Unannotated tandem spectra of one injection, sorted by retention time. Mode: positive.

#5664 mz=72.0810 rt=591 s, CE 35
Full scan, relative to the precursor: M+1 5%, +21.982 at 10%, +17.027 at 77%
50.8872	3
57.2249	3
72.0812	100

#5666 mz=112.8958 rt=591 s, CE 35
59.9602	91
81.8905	89
112.8963	100

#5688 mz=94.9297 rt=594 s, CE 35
51.8385	72
54.3517	74
55.7701	81
59.6602	100
86.3803	74
87.7638	79

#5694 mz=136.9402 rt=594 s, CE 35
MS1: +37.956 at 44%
57.0093	66
81.0703	100
95.0860	57
126.9085	48

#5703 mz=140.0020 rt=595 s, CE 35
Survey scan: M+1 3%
52.7029	55
54.9873	57
56.6187	58
58.6844	54
67.8762	51
68.6973	54
69.0338	100
72.5871	54
80.3126	47
88.8958	78
96.5417	57
105.4529	56
127.5149	60
137.8003	64

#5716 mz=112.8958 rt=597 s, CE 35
72.0812	67
103.0749	37
112.8962	100

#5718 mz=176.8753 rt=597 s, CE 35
57.0627	12
103.9299	13
105.9427	15
176.8760	100

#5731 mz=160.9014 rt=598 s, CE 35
62.3522	36
91.3432	40
123.9205	38
157.4558	43
160.9020	100

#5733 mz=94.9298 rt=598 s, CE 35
71.9518	88
73.9379	100
93.0907	89
94.9299	93

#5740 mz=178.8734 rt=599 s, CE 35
70.0656	64
82.9701	57
85.9144	56
88.0219	58
178.8738	100

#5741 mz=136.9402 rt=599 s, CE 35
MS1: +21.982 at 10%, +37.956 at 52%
62.0691	34
67.0546	39
75.9666	42
81.0702	100
90.8791	34
95.0862	55
119.0354	37
132.1089	38

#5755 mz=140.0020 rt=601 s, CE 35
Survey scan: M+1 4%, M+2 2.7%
59.0165	40
59.2166	38
60.5590	40
69.0338	100
91.7815	38
94.7431	37
116.2112	37

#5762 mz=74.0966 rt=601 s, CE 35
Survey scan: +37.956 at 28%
60.2089	19
74.0969	100

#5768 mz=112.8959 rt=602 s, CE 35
62.9820	54
72.0811	66
112.8963	100

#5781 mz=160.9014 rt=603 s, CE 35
51.8133	65
52.2712	63
56.3177	64
58.8148	66
70.0943	58
84.5732	62
94.1952	61
96.3374	74
108.4391	73
112.6401	65
115.6233	62
138.1745	59
138.4494	60
160.9019	100

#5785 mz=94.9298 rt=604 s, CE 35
52.1249	88
52.8439	87
56.6748	83
57.4766	100
59.9714	76
64.7275	92

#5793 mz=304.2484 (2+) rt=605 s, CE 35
57.0037	8
64.1396	9
67.4386	9
69.0704	68
69.7129	7
73.3813	8
74.0704	7
75.7853	8
85.2197	7
88.1659	8
111.1175	100
112.8962	27
114.4894	8
114.7936	7
114.8936	8
118.2923	8
130.4260	8
131.4608	8
198.1611	8
199.1701	25
493.2588	8
536.3690	9

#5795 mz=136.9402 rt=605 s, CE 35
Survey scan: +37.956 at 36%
81.0703	100
95.0858	57
119.0356	46

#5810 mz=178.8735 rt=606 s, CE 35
50.5008	32
54.0960	31
61.0828	32
65.1232	33
69.9722	33
80.5040	30
87.6868	36
107.6924	31
173.5462	100
178.8736	48

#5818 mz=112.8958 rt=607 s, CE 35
70.0652	97
72.0812	96
84.0845	81
104.9993	77
112.8961	100

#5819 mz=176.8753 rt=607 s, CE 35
52.3668	14
52.6622	13
56.3346	14
60.1050	15
64.5745	13
64.6673	15
71.7799	12
77.4843	12
100.7466	12
110.5921	14
118.4734	14
158.1100	14
176.8761	100

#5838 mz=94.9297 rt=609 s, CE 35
52.9197	90
86.9397	100
92.0320	91

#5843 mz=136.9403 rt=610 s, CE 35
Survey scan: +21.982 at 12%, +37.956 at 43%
73.8799	41
80.0333	44
81.0703	100

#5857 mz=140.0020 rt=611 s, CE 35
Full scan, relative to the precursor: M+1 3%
50.5160	42
58.0108	41
69.0338	100
75.7373	41
83.2006	42
83.3965	44
115.7634	43

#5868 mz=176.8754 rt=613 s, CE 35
54.0679	13
57.9622	12
64.8944	12
176.8760	100

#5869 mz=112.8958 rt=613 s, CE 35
52.3807	61
55.3677	57
56.1990	53
59.3999	64
63.4770	66
64.1278	73
71.5348	55
71.6125	59
71.7764	72
72.0811	100
82.6347	64
88.5421	73
95.6137	55
112.8962	96

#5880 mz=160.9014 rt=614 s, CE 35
61.3393	62
62.2724	62
71.0587	68
78.4942	54
82.7696	55
86.0503	53
100.2445	59
119.7673	73
160.9022	100

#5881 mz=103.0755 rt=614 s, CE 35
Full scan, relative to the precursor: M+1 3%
52.5522	100
56.9529	100
57.1402	92
57.2293	83
64.7671	92
70.0307	90
71.6411	85
86.0967	95

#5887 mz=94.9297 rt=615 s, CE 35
50.0789	99
52.4338	99
54.3019	95
92.9149	100

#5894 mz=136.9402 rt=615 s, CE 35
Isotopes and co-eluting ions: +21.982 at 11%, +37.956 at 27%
78.9750	49
81.0704	100
95.0860	83
104.0730	47

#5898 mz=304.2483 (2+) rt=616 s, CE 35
52.5437	6
69.0703	66
70.3771	7
73.6016	6
79.4508	6
83.0862	6
83.2323	5
87.3583	7
102.6794	6
108.8961	6
111.1174	100
112.8961	19
113.8470	6
114.8936	13
132.6351	7
149.9923	11
149.9993	6
173.5463	11
190.8226	6
199.1699	23
249.1590	6
474.8083	7

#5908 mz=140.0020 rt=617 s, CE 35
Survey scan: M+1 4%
57.0127	47
69.0338	100
70.9218	46
71.0016	44

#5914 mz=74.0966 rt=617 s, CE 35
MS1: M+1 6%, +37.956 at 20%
74.0969	100

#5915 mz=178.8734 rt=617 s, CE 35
88.0219	87
95.9417	55
108.1323	72
125.0725	55
149.9713	68
149.9782	80
149.9926	88
150.0002	92
150.0072	71
175.1918	58
178.8737	100

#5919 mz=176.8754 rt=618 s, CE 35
77.9299	16
93.1028	15
169.1299	20
176.8759	100

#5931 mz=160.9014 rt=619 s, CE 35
62.0593	51
135.1159	38
157.8418	41
160.9020	100

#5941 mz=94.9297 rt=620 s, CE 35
50.5032	84
50.5454	79
67.4095	85
67.8191	85
94.9299	100

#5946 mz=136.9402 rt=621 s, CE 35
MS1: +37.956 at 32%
78.0228	67
81.0702	100

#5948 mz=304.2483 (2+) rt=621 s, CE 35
50.6514	8
51.3910	8
69.0703	69
77.9943	8
100.8579	6
104.1716	7
111.1174	100
112.8961	20
113.9096	8
114.8933	10
133.1499	8
145.8915	8
153.6767	10
190.4423	7
191.5413	8
199.1697	25
220.5660	7
243.9115	8
271.7177	7
327.4316	7
332.9412	7
335.9117	8
517.2524	8

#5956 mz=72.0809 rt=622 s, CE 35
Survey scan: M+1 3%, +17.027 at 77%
52.0639	4
72.0812	100

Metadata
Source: Vibrio cholerae
MS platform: Thermo Fusion Orbitrap
Method: hilic pos
Material: bacterial cells
Strain: N16961 background
Run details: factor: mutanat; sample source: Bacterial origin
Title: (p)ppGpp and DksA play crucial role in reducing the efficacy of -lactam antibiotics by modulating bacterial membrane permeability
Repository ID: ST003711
